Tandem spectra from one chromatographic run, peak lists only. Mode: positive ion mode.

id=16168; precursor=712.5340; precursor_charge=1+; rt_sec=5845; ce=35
{546.3433, 999};{545.3318, 894};{628.3631, 742};{506.3865, 452};{646.2604, 310};{663.3077, 254};{522.1765, 204};{481.6915, 189};{548.5269, 160};{505.1765, 153}
{627.1512, 139};{507.4698, 138};{652.5361, 133};{658.9875, 116}

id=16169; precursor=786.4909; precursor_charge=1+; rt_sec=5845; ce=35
{668.4119, 999};{768.3408, 516};{750.5029, 340};{627.4616, 306};{645.5124, 133};{545.4417, 109};{725.2387, 52};{628.5411, 48};{609.6172, 34};{748.3331, 32}
{505.1773, 32};{686.2397, 32};{646.2507, 25};{711.8276, 23}

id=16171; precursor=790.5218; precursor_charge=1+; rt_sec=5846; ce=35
{755.3824, 999};{773.4169, 986};{673.4691, 496};{614.5540, 380};{633.3676, 352};{615.3427, 306};{772.4956, 233};{655.5777, 215};{632.3813, 203};{737.5959, 137}
{532.3706, 131};{724.3750, 102};{492.5057, 97};{631.4191, 96}

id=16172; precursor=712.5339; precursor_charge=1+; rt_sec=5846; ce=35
{545.4052, 999};{546.4455, 829};{628.3718, 764};{646.4494, 718};{506.3598, 648};{563.0611, 349};{505.3361, 345};{645.3067, 285};{695.5021, 273};{564.2870, 239}
{627.4815, 199};{663.1373, 179};{243.1083, 163};{259.1836, 139}

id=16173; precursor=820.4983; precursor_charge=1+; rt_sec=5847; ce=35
{804.3849, 999};{803.4025, 692};{699.3846, 508};{700.3940, 256};{596.3483, 73};{400.7767, 48};{416.9905, 45};{353.3298, 45};{329.0559, 41};{567.0623, 37}
{697.3057, 37};{656.5873, 33};{478.7460, 32};{325.2790, 28}

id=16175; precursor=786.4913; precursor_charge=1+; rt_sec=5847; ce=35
{668.4422, 999};{768.4000, 644};{750.6601, 319};{627.5894, 263};{645.6370, 170};{725.4361, 79};{505.4036, 63};{646.4854, 40};{545.3284, 37};{676.2138, 29}
{660.0487, 25};{548.3195, 24};{609.5345, 23};{547.1669, 22}

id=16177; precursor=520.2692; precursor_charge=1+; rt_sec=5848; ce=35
{489.1025, 999};{369.0474, 83};{383.1002, 53};{293.2244, 22};{502.3950, 22};{501.4418, 16};{471.2729, 15};{484.3486, 11}

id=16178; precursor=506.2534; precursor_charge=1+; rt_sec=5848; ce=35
{489.2244, 999};{488.5860, 265};{277.3007, 220};{295.0846, 82};{386.8300, 53};{435.1766, 48};{263.1351, 45};{278.2660, 43};{383.2134, 42};{401.0328, 41}
{293.1507, 37};{474.9831, 33};{447.4131, 25};{405.7664, 23}

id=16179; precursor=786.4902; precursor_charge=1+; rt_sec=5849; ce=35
{768.3357, 999};{668.4977, 811};{627.4730, 256};{545.5782, 222};{750.6270, 215};{725.2221, 163};{645.4986, 157};{609.2372, 85};{505.3082, 81};{768.9631, 60}
{277.2053, 35};{489.0408, 35};{644.3799, 34};{587.4745, 33}

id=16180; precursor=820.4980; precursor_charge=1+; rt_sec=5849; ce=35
{804.3262, 999};{803.2395, 907};{699.1761, 703};{700.3275, 564};{596.4022, 92};{521.0195, 64};{595.2772, 51};{478.3422, 47};{329.1371, 46};{477.3826, 45}
{373.3176, 42};{593.2094, 39};{697.6709, 38};{330.1512, 36}

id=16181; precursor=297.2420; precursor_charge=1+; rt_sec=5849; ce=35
{279.1524, 999};{239.1276, 163};{196.9909, 107};{139.0315, 99};{221.1912, 45};{211.1363, 40};{237.2012, 19};{252.9546, 18};{261.1957, 15};{137.1699, 14}
{97.0053, 12};{281.0729, 12};{270.9918, 11}

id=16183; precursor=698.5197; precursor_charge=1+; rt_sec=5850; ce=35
{545.3579, 999};{645.3117, 687};{563.4991, 657};{599.4827, 515};{663.3870, 350};{681.0131, 339};{387.4088, 284};{405.4354, 279};{655.5820, 275};{416.2334, 265}
{539.8173, 262};{229.0695, 241};{666.4503, 238};{429.2157, 236}

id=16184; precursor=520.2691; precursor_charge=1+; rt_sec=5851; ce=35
{489.0975, 999};{369.0430, 99};{383.2326, 51};{293.0708, 24};{471.2391, 11};{265.0380, 10}

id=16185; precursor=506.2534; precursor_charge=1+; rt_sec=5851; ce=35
{489.2653, 999};{487.4412, 68};{471.0410, 38};{469.6551, 37};{475.3947, 36};{438.4153, 35};{319.1243, 32};{457.3740, 32};{295.0750, 27};{446.6856, 25}
{296.1508, 24};{145.1815, 24};{152.9641, 21};{267.1012, 21}

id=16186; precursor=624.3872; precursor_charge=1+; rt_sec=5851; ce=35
{483.4543, 999};{606.4940, 26};{605.7408, 16};{227.1306, 11};{488.9919, 10}

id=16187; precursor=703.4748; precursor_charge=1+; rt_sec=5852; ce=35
{409.3345, 999};{603.4818, 720};{353.2833, 654};{317.3255, 510};{373.2778, 423};{589.5074, 395};{335.2205, 377};{545.4500, 308};{410.3663, 274};{685.6306, 270}
{391.4130, 217};{590.5135, 215};{686.4438, 210};{318.2968, 174}

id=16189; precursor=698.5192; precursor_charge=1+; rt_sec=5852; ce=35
{662.7160, 999};{563.3231, 536};{545.4858, 364};{555.5547, 280};{365.4031, 184};{679.8903, 179};{613.6644, 177};{439.1675, 167};{525.1347, 144};{636.6429, 141}
{451.3144, 139};{219.0111, 138};{352.9888, 134};{529.4301, 126}

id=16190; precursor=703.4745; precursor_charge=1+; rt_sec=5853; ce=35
{409.3636, 999};{317.2106, 706};{685.4142, 644};{603.6115, 615};{335.3209, 518};{353.3596, 502};{373.3659, 467};{589.4678, 350};{686.3997, 320};{391.3192, 259}
{545.4658, 226};{604.6924, 211};{684.5775, 194};{351.3863, 149}

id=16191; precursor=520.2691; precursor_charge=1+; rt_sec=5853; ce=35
{489.1412, 999};{369.0903, 61};{293.1460, 18};{209.1963, 16};{383.2890, 12};{263.2278, 11}

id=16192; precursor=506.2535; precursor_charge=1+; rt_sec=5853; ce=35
{489.1083, 999};{488.4912, 307};{277.1257, 177};{295.1225, 95};{487.6629, 89};{296.1607, 73};{457.2928, 46};{278.3079, 45};{469.8400, 30};{496.6003, 25}
{214.7882, 25};{470.5617, 24};{369.1127, 23};{236.2779, 21}

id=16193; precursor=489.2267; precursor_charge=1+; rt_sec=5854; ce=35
{293.1370, 999};{383.1255, 902};{369.1140, 646};{471.2148, 578};{265.1258, 307};{229.0708, 267};{247.1135, 227};{232.9079, 163};{202.9694, 148};{262.8834, 135}
{207.2594, 128};{157.1054, 107};{442.8333, 101};{230.9940, 77}

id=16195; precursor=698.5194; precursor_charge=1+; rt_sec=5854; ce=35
{545.3892, 999};{527.5668, 283};{662.9932, 221};{333.3221, 187};{448.2995, 163};{645.5060, 153};{680.5533, 125};{663.6889, 122};{596.8524, 115};{353.2285, 100}
{508.2137, 92};{679.8831, 87};{485.7204, 78};{609.7159, 78}

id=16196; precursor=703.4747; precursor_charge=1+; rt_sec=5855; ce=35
{409.4061, 999};{685.2236, 734};{603.5394, 709};{353.3193, 702};{317.3039, 544};{335.3914, 396};{391.2996, 306};{373.3864, 289};{686.3145, 260};{545.4421, 179}
{589.4804, 164};{604.5483, 138};{503.8953, 90};{667.5947, 86}

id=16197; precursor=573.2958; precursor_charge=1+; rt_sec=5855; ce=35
{489.2109, 999};{555.3991, 101};{383.3295, 29};{369.4118, 28};{368.7812, 25};{293.2355, 24};{554.2119, 18};{428.2148, 10};{385.6765, 10}

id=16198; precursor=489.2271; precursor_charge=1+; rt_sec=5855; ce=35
{383.2033, 999};{369.1820, 688};{293.1154, 539};{471.4031, 266};{229.0228, 231};{184.8965, 147};{367.1342, 126};{209.1707, 120};{265.1311, 102};{247.0066, 81}
{155.0246, 81};{276.8782, 75};{225.1292, 63};{281.0096, 60}

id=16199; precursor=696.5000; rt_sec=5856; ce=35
{664.2253, 999};{665.3753, 941};{643.4956, 301};{609.3171, 194};{678.5701, 187};{543.6083, 181};{405.0734, 152};{625.5573, 137};{636.8117, 136};{505.4779, 116}
{611.3431, 88};{277.2259, 83};{582.4321, 83};{317.3224, 80}

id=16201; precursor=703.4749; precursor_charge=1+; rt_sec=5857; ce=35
{353.2590, 999};{603.5760, 892};{409.3464, 823};{685.4668, 649};{317.2379, 602};{391.3690, 374};{589.6100, 304};{335.3660, 299};{545.4002, 282};{373.3071, 226}
{604.6070, 185};{684.5389, 142};{503.4568, 140};{354.2360, 129}

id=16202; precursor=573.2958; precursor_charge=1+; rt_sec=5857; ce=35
{489.1862, 999};{369.2227, 88};{555.4514, 54};{293.0989, 28};{556.4628, 24};{367.2241, 15};{554.5884, 15};{383.0780, 15};{335.1105, 13};{284.8806, 12}
{319.3785, 11}

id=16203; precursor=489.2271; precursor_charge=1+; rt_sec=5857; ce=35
{383.1683, 999};{369.1075, 819};{293.1932, 643};{229.0224, 184};{265.1140, 160};{471.3437, 133};{233.1185, 122};{185.1192, 117};{247.1115, 100};{263.0648, 91}
{209.1969, 85};{216.9501, 71};{245.1856, 64};{203.0427, 64}

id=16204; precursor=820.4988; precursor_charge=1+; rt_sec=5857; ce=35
{803.2919, 999};{699.3627, 601};{595.3290, 96};{477.3149, 42};{611.3208, 37};{521.0729, 34};{655.2917, 30};{759.4349, 29};{313.1663, 26};{329.3202, 23}
{792.1375, 21};{653.4196, 20};{785.0304, 20};{373.2794, 19}

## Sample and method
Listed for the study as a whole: food metagenome, blank sample
MS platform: LTQ-FT (Thermo Fisher Scientific)
This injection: food: Tofu; organism: food metagenome
Project: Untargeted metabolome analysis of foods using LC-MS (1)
